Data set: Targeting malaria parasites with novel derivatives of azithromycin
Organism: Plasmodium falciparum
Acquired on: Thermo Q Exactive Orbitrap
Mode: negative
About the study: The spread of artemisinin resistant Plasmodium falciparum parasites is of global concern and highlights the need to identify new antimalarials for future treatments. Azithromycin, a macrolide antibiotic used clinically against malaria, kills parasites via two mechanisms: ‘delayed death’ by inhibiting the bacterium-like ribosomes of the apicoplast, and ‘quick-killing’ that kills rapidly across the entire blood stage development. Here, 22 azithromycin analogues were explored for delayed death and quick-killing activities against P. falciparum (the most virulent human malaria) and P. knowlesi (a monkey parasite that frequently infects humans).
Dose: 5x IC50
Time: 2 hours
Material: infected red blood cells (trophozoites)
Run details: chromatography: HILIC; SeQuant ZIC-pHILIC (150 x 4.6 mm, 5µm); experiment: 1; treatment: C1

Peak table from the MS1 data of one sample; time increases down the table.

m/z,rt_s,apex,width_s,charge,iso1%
319.044,1011,3.5e4,22,-,-
362.051,1012,1.9e5,14,1,11
584.637,1012,5.0e4,26,-,-
646.640,1012,3.7e4,24,-,-
672.663,1012,3.7e4,38,-,-
372.794,1013,2.4e5,60,-,-
532.686,1013,5.7e4,52,-,-
610.660,1013,3.7e4,10,-,-
161.953,1014,9.5e4,66,-,-
536.730,1014,4.2e4,40,-,-
502.692,1014,4.2e4,41,-,-
504.689,1014,3.6e4,22,-,-
189.052,1015,1.4e5,15,-,-
172.926,1015,7.3e4,64,-,-
374.772,1015,6.0e4,43,-,-
488.309,1016,1.2e5,73,-,-
410.747,1016,8.0e4,55,-,-
741.503,1016,5.2e4,233,-,-
154.037,1017,3.6e4,76,-,-
546.681,1018,8.6e4,55,-,-
572.706,1018,5.5e4,52,-,-
780.024,1019,3.7e4,16,-,-
434.795,1019,3.4e4,45,-,-
336.818,1020,2.0e5,53,-,-
298.862,1020,1.2e5,58,-,-
425.081,1021,8.5e4,15,-,-
309.507,1022,5.6e4,13,2,28
835.042,1023,3.6e4,14,-,-
489.304,1024,1.5e5,75,1,32
398.818,1024,8.5e4,53,-,-
357.000,1024,6.0e4,14,-,-
394.956,1024,5.7e4,13,-,-
516.332,1024,4.5e4,87,-,-
440.133,1024,4.0e4,15,-,-
292.827,1025,7.9e4,44,-,-
338.816,1025,6.3e4,50,-,-
275.089,1025,4.8e4,14,-,-
238.859,1026,1.4e5,60,-,-
161.046,1026,5.0e4,140,-,-
162.954,1026,4.8e4,66,-,-
510.704,1029,5.1e4,50,-,-
438.772,1029,4.3e4,44,-,-
372.142,1031,2.7e5,16,1,19
436.774,1031,1.1e5,52,-,-
227.167,1031,3.9e4,116,-,-
568.663,1034,4.8e4,56,-,-
679.504,1036,3.9e4,103,-,-
453.335,1037,1.0e5,88,-,-
320.844,1037,9.5e4,61,-,-
394.775,1037,8.9e4,65,-,-
456.777,1037,6.4e4,70,-,-
402.995,1038,1.6e5,27,-,-
358.800,1038,6.5e4,56,-,-
530.707,1038,4.6e4,68,-,-
96.960,1038,3.9e4,20,-,-
132.030,1039,2.2e5,13,-,-
276.854,1041,1.1e5,63,-,-
420.800,1041,7.3e4,52,-,-
494.730,1041,5.3e4,57,-,-
212.992,1042,3.6e4,13,-,-
241.012,1043,1.6e5,13,-,-
312.831,1043,1.0e5,78,-,-
182.010,1043,4.3e4,240,-,-
450.745,1043,3.9e4,51,-,-
430.752,1044,7.1e4,78,-,-
169.098,1044,5.0e4,115,-,-
356.820,1045,1.1e5,77,-,-
338.067,1045,9.7e4,13,-,-
552.690,1045,3.5e4,42,-,-
516.712,1047,3.8e4,27,-,-
303.084,1048,5.4e4,15,-,-
282.888,1048,3.6e4,48,-,-
96.960,1049,5.4e4,12,-,-
649.101,1050,6.6e4,13,-,-
492.753,1051,3.5e4,80,-,-
305.069,1053,1.2e5,12,2,34
296.979,1054,5.6e4,16,-,-
515.330,1055,2.2e5,92,-,-
348.807,1056,7.4e4,55,-,-
222.885,1056,5.4e4,76,-,-
342.826,1056,4.9e4,52,-,-
203.104,1060,3.8e4,14,-,-
138.942,1062,1.7e5,105,-,-
414.779,1062,5.4e4,40,-,-
586.684,1062,4.6e4,38,-,-
200.942,1063,1.1e5,100,-,-
275.089,1063,8.4e4,13,1,13
105.936,1063,3.9e4,238,-,-
266.011,1063,3.4e4,33,-,-
392.797,1064,7.7e4,52,-,-
378.803,1064,7.1e4,41,-,-
243.063,1064,4.3e4,14,-,-
261.073,1066,1.7e5,16,1,10
533.254,1068,3.8e4,97,-,-
296.858,1069,9.1e4,47,-,-
526.749,1069,5.2e4,48,-,-
450.753,1070,4.8e4,34,-,-
340.847,1070,4.5e4,37,-,-
332.834,1072,7.0e4,42,-,-
624.724,1072,3.6e4,36,-,-
292.841,1073,2.0e5,57,-,-
236.874,1073,2.0e5,45,-,-
156.952,1073,7.8e4,80,-,-
254.885,1073,6.3e4,47,-,-
208.894,1073,5.6e4,49,-,-
570.710,1073,4.0e4,31,-,-
184.986,1074,1.4e5,38,-,-
390.818,1074,8.3e4,50,-,-
548.729,1074,5.0e4,35,-,-
285.014,1074,3.7e4,13,-,-
120.046,1074,3.5e4,123,-,-
229.047,1075,7.9e4,12,-,-
402.011,1075,4.4e4,33,-,-
172.917,1077,6.7e4,69,-,-
531.255,1077,3.8e4,90,-,-
345.035,1078,3.7e4,12,-,-
274.865,1079,3.9e4,43,-,-
412.798,1080,6.3e4,36,-,-
362.829,1080,4.0e4,32,-,-
488.792,1081,6.2e4,42,-,-
588.076,1081,4.1e4,14,-,-
164.036,1082,2.4e5,316,-,-
434.778,1082,4.3e4,26,-,-
314.907,1083,1.2e5,31,-,-
182.932,1083,7.7e4,99,-,-
277.144,1084,3.7e4,128,-,-
586.767,1084,3.7e4,34,-,-
376.823,1084,3.6e4,40,-,-
174.947,1085,1.5e5,52,-,-
147.030,1085,1.0e5,318,-,-
88.988,1085,7.1e4,11,-,-
472.816,1085,6.7e4,34,-,-
280.884,1085,6.5e4,34,-,-
396.826,1085,5.4e4,20,-,-
270.849,1085,4.3e4,34,-,-
204.914,1086,2.2e5,47,-,-
240.890,1086,2.1e5,40,-,-
352.863,1086,1.3e5,39,-,-
374.844,1086,7.6e4,33,-,-
308.059,1086,6.0e4,45,-,-
510.773,1086,5.9e4,34,-,-
428.856,1086,5.1e4,39,-,-
323.139,1086,5.1e4,32,-,-
244.906,1086,4.8e4,36,-,-
398.804,1086,4.2e4,25,-,-
646.704,1086,4.1e4,32,-,-
276.867,1087,1.6e5,33,-,-
292.925,1087,8.0e4,33,-,-
316.860,1087,4.7e4,30,-,-
450.834,1088,6.5e4,41,-,-
88.988,1089,9.0e4,4,-,-
336.889,1089,7.3e4,29,-,-
456.846,1089,4.0e4,10,-,-
358.870,1090,3.7e4,23,-,-
412.880,1091,5.8e4,38,-,-
608.748,1091,4.2e4,31,-,-
260.893,1092,6.6e4,25,-,-
494.799,1092,5.0e4,17,-,-
220.900,1093,6.8e4,30,-,-
254.914,1093,4.7e4,30,-,-
570.791,1093,4.5e4,15,-,-
238.911,1094,1.2e5,28,-,-
224.916,1094,1.1e5,30,-,-
541.325,1094,9.7e4,19,-,-
532.753,1094,4.5e4,38,-,-
396.820,1094,3.8e4,9,-,-
548.812,1094,3.8e4,29,-,-
198.918,1095,8.2e4,41,-,-
434.862,1095,5.0e4,16,-,-
614.752,1095,3.6e4,16,-,-
166.023,1097,1.2e5,323,-,-
592.770,1099,4.6e4,19,-,-
98.956,1100,5.3e4,5,-,-
510.762,1100,3.4e4,7,-,-
254.875,1101,1.3e5,38,-,-
166.975,1102,1.1e5,14,-,-
275.018,1102,7.5e4,68,-,-
374.834,1102,5.0e4,8,-,-
336.878,1103,6.6e4,19,-,-
191.020,1103,4.3e4,29,-,-
174.909,1104,1.3e5,54,-,-
152.987,1105,6.0e4,59,-,-
330.869,1105,5.0e4,24,-,-
548.800,1105,4.2e4,7,-,-
170.997,1105,3.9e4,55,-,-
608.730,1105,3.8e4,7,-,-
94.981,1107,1.4e5,6,-,-
232.893,1107,1.3e5,46,-,-
264.943,1107,8.6e4,12,-,-
434.853,1107,6.2e4,10,-,-
494.783,1107,5.1e4,6,-,-
134.916,1108,1.6e5,48,-,-
216.981,1108,4.0e4,68,-,-
240.879,1110,5.0e4,59,-,-
200.987,1110,4.7e4,60,-,-
314.895,1111,1.4e5,75,-,-
614.740,1111,4.0e4,11,-,-
323.128,1113,1.4e5,41,-,-
282.953,1113,7.2e4,30,-,-
94.981,1114,1.3e5,7,-,-
